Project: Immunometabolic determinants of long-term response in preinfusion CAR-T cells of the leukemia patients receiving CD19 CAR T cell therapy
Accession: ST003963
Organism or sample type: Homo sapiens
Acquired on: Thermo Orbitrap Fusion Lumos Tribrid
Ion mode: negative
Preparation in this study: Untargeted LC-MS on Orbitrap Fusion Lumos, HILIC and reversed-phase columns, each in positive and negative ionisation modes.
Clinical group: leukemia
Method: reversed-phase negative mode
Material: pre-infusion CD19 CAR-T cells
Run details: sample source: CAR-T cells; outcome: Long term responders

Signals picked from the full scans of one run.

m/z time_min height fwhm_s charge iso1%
605.0065 11.74 1.1e5 21 - -
397.0310 11.74 1.0e5 5 - -
232.9852 11.74 9.7e4 6 - -
719.0153 11.74 9.2e4 11 - -
120.9910 11.74 9.1e4 11 - -
557.0275 11.74 9.0e4 3 - -
574.9971 11.74 9.0e4 12 - -
253.0106 11.75 1.1e5 9 - -
303.0080 11.76 1.5e5 19 - -
191.0140 11.76 1.0e5 13 - -
255.0268 11.76 8.7e4 11 - -
369.0367 11.76 8.6e4 7 - -
207.0052 11.77 8.9e4 4 - -
126.9052 11.78 1.0e5 11 - -
274.9961 11.79 3.5e5 13 - -
283.0016 11.79 2.9e5 13 - -
355.0208 11.79 2.5e5 15 - -
385.0120 11.79 2.1e5 15 - -
312.9926 11.79 1.8e5 15 - -
272.9981 11.79 1.8e5 16 - -
575.0174 11.79 1.5e5 15 - -
267.0072 11.79 1.4e5 8 - -
529.0324 11.79 1.3e5 7 - -
419.0339 11.79 1.3e5 7 - -
337.0305 11.79 1.3e5 13 - -
473.0261 11.79 1.3e5 15 - -
629.0269 11.79 1.1e5 4 - -
562.9968 11.79 1.1e5 7 - -
567.0113 11.79 9.3e4 2 - -
408.9939 11.79 3.7e5 12 - -
300.9926 11.79 3.7e5 13 - -
334.9968 11.79 3.5e5 12 - -
298.9961 11.79 3.2e5 11 - -
415.0036 11.79 3.1e5 14 - -
234.9841 11.79 2.5e5 10 - -
288.9926 11.79 2.4e5 14 - -
513.0199 11.79 2.3e5 15 - -
190.9942 11.79 2.3e5 15 - -
301.0113 11.79 2.2e5 12 - -
446.9916 11.79 2.1e5 11 - -
158.9879 11.79 2.0e5 12 - -
494.9923 11.79 1.9e5 12 - -
235.0001 11.79 1.8e5 8 - -
135.9712 11.79 1.8e5 8 - -
419.0157 11.79 1.7e5 13 - -
443.0160 11.79 1.7e5 16 - -
238.9815 11.79 1.7e5 6 - -
256.9863 11.79 1.7e5 16 - -
242.9911 11.79 1.6e5 2 - -
474.9856 11.79 1.6e5 15 - -
557.0073 11.79 1.5e5 11 - -
128.9971 11.79 1.5e5 15 - -
409.0130 11.79 1.5e5 15 - -
325.0109 11.79 1.4e5 14 - -
561.0014 11.79 1.4e5 9 - -
188.9981 11.79 1.4e5 11 - -
353.0248 11.79 1.4e5 13 - -
597.0002 11.79 1.3e5 8 - -
229.0096 11.79 1.3e5 9 - -
132.9910 11.79 1.2e5 13 - -
307.0022 11.80 3.8e5 13 - -
433.0126 11.80 3.2e5 14 - -
231.9437 11.80 2.9e5 11 - -
317.0059 11.80 2.9e5 13 - -
118.0049 11.80 2.9e5 9 - -
180.9757 11.80 2.8e5 7 - -
365.0059 11.80 2.8e5 12 - -
489.0010 11.80 2.8e5 13 - -
338.9902 11.80 2.7e5 12 - -
344.9819 11.80 2.7e5 13 - -
210.9861 11.80 2.6e5 10 - -
233.0048 11.80 2.6e5 11 - -
161.9140 11.80 2.6e5 11 - -
278.9894 11.80 2.4e5 13 - -
459.0110 11.80 2.4e5 9 - -
346.9970 11.80 2.4e5 14 - -
363.0086 11.80 2.3e5 14 - -
316.9217 11.80 2.3e5 6 - -
342.9850 11.80 2.2e5 12 - -
375.0086 11.80 2.1e5 15 - -
353.0056 11.80 2.1e5 13 - -
208.9839 11.80 2.1e5 15 - -
415.0219 11.80 2.1e5 15 - -
457.0134 11.80 2.0e5 13 - -
368.9817 11.80 1.9e5 11 - -
260.9980 11.80 1.8e5 14 - -
289.0116 11.80 1.8e5 15 - -
381.0192 11.80 1.8e5 14 - -
538.9982 11.80 1.8e5 14 - -
272.9810 11.80 1.8e5 11 - -
262.9786 11.80 1.7e5 3 - -
447.0281 11.80 1.7e5 14 - -
295.0012 11.80 1.7e5 13 - -
196.9862 11.80 1.7e5 7 - -
222.9844 11.80 1.6e5 6 - -
472.9882 11.80 1.5e5 13 - -
573.0211 11.80 1.4e5 5 - -
394.9793 11.80 1.4e5 12 - -
330.9841 11.80 1.4e5 11 - -
345.0171 11.80 1.3e5 15 - -
231.0056 11.80 1.3e5 7 - -
174.9996 11.80 1.3e5 14 - -
466.9799 11.80 1.2e5 11 - -
166.9937 11.80 1.2e5 9 - -
709.0341 11.80 9.4e4 5 - -
236.9798 11.81 4.0e5 9 - -
278.9738 11.81 3.6e5 10 - -
332.9993 11.81 3.6e5 13 - -
449.0073 11.81 3.4e5 13 - -
161.0109 11.81 3.2e5 8 - -
260.9830 11.81 3.1e5 11 - -
241.0109 11.81 3.0e5 15 - -
304.9873 11.81 2.9e5 12 - -
371.0154 11.81 2.4e5 11 - -
266.9894 11.81 2.0e5 13 - -
271.0014 11.81 1.8e5 14 - -
238.9952 11.81 1.8e5 14 - -
414.9858 11.81 1.8e5 12 - -
293.0049 11.81 1.7e5 14 - -
540.9949 11.81 1.6e5 14 - -
627.0313 11.81 1.5e5 11 - -
427.0218 11.81 1.4e5 15 - -
615.0108 11.81 1.3e5 15 - -
149.9950 11.81 1.2e5 3 - -
164.9969 11.81 1.1e5 16 - -
357.0173 11.81 1.1e5 9 - -
372.9762 11.81 1.0e5 9 - -
459.0288 11.81 1.0e5 8 - -
473.0065 11.82 4.0e5 12 - -
319.0026 11.82 4.0e5 13 - -
439.0038 11.82 4.0e5 9 - -
455.0156 11.82 3.9e5 13 - -
201.0717 11.82 3.9e5 10 - -
323.0143 11.82 3.7e5 15 - -
458.9914 11.82 3.7e5 9 - -
351.0092 11.82 3.6e5 13 - -
468.9943 11.82 3.6e5 12 - -
350.9902 11.82 3.6e5 11 - -
354.9848 11.82 3.6e5 12 - -
367.0035 11.82 3.5e5 13 - -
406.9974 11.82 3.5e5 12 - -
421.0130 11.82 3.5e5 13 - -
339.0086 11.82 3.4e5 14 - -
413.0062 11.82 3.3e5 13 - -
382.9972 11.82 3.3e5 13 - -
286.9963 11.82 3.3e5 11 - -
481.0136 11.82 3.3e5 13 - -
316.9874 11.82 3.3e5 12 - -
400.9883 11.82 3.2e5 12 - -
401.8995 11.82 3.1e5 7 - -
429.0007 11.82 3.1e5 13 - -
463.0039 11.82 3.1e5 12 - -
186.9830 11.82 3.1e5 11 - -
447.0097 11.82 3.1e5 13 - -
410.1630 11.82 3.0e5 7 - -
461.0071 11.82 2.9e5 13 - -
499.0046 11.82 2.9e5 14 - -
453.0194 11.82 2.9e5 14 - -
475.0039 11.82 2.9e5 11 - -
383.0155 11.82 2.9e5 13 - -
240.9911 11.82 2.9e5 12 - -
186.9994 11.82 2.8e5 13 - -
366.9847 11.82 2.8e5 11 - -
310.9964 11.82 2.8e5 12 - -
465.0190 11.82 2.8e5 15 - -
220.9848 11.82 2.8e5 14 - -
410.9913 11.82 2.7e5 12 - -
427.0041 11.82 2.7e5 12 - -
448.9888 11.82 2.7e5 8 - -
420.9946 11.82 2.7e5 13 - -
453.0003 11.82 2.7e5 14 - -
388.9882 11.82 2.7e5 12 - -
229.9014 11.82 2.7e5 21 - -
360.9936 11.82 2.6e5 13 - -
242.9871 11.82 2.6e5 10 - -
352.9883 11.82 2.6e5 12 - -
318.9837 11.82 2.6e5 12 - -
273.0173 11.82 2.6e5 15 - -
329.0062 11.82 2.6e5 10 - -
247.0007 11.82 2.6e5 18 - -
581.0082 11.82 2.5e5 12 - -
543.0111 11.82 2.5e5 9 - -
563.0176 11.82 2.5e5 10 - -
331.0024 11.82 2.5e5 14 - -
437.0245 11.82 2.5e5 13 - -
411.0100 11.82 2.5e5 13 - -
442.9975 11.82 2.5e5 13 - -
493.0138 11.82 2.4e5 12 - -
393.0001 11.82 2.4e5 13 - -
519.0284 11.82 2.4e5 9 - -
595.0242 11.82 2.4e5 8 - -
292.9876 11.82 2.3e5 11 - -
296.9981 11.82 2.3e5 16 - -
257.0057 11.82 2.3e5 12 - -
284.9982 11.82 2.3e5 12 - -
302.9892 11.82 2.3e5 12 - -
549.0201 11.82 2.3e5 9 - -
340.9868 11.82 2.3e5 12 - -
403.0217 11.82 2.3e5 12 - -
344.9997 11.82 2.3e5 12 - -
